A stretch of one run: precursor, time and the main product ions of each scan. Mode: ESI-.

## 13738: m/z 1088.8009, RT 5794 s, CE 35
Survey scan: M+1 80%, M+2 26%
Dominant: 1043.7141 1042.6846 759.3600. Intermediate: 758.2186 412.4101 712.8644 740.4229. Minor: 788.5325 943.9828 789.5659 572.5767 1071.2946 1025.8046 590.7240.

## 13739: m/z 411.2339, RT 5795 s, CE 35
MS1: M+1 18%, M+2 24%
Dominant: 339.3582 393.3142 392.4364. Intermediate: 367.2289 365.1953 357.2629 366.1804 353.3480. Minor: 395.2548 390.4214 259.0517 351.1992 343.6948.

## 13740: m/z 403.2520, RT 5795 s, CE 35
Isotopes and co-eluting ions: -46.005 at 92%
Dominant: 387.3366 385.3801. Intermediate: 323.3917 359.3479 384.4220 339.3184. Minor: 152.9568 303.3722 367.3750 317.1868 228.9944 356.9916 134.9854 329.2562.

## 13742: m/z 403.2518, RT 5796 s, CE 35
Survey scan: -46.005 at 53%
Dominant: 387.4189 385.4503 384.7389 359.2413. Intermediate: 339.2779 357.1614 152.8288 151.0160 361.2207. Minor: 149.0792 367.8474 371.3946 323.2433 261.3036.

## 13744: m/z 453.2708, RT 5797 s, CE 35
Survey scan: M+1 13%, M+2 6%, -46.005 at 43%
Dominant: 408.3543. Intermediate: 407.4633. Minor: 436.2178.

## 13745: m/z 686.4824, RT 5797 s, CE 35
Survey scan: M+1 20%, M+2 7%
Dominant: 279.2721 280.2150 255.2678. Intermediate: 256.2701 625.4239 669.3130 424.3212 668.2298. Minor: 414.9574 670.9097 642.5587 423.3248.

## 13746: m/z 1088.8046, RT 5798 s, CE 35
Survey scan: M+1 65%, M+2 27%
Dominant: 1043.5411. Intermediate: 1044.1733 1071.5115 711.8987 789.7198 490.3581 761.3959 757.8674. Minor: 571.2198 1058.2031 1007.8013 1060.4053 702.7764 1074.3203.

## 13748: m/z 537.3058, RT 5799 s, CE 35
Dominant: 519.4945 521.4786 493.2291 518.8428. Intermediate: 469.3074 282.9035 533.6935 449.4759 475.8615 395.4520 467.0967. Minor: 509.2596 500.6711 517.5847.

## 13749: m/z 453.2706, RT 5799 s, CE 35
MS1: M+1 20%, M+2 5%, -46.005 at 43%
Dominant: 408.4531.

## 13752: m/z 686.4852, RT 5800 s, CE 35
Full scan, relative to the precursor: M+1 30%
Dominant: 668.5939 667.9188 415.2222 424.3406 640.2893 625.3301 423.2486 669.4730 670.4557. Intermediate: 642.5093 653.4121 626.3119 650.3965 388.2372.

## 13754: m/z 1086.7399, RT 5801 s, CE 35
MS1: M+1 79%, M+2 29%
Dominant: 1040.6600. Intermediate: 756.4266 758.3187. Minor: 757.3425 980.7142 834.6891 709.9579 994.7911.

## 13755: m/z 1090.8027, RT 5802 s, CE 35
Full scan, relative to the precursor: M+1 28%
Dominant: 1044.7678 1043.8287 760.0824. Intermediate: 758.5366 762.5119 461.4652 714.1319 788.5719. Minor: 742.8240 841.1573 745.5316 1011.5673 1046.2444.

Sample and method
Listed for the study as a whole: Petroselinum crispum, blank sample
Instrument: LTQ-FT (Thermo Fisher Scientific)
Sample: treatment: cultivation shelf grown, 15N labeled; tissue: root; organism: Petroselinum crispum; cultivar: Paramount
Title: LC-MS analysis of parsley
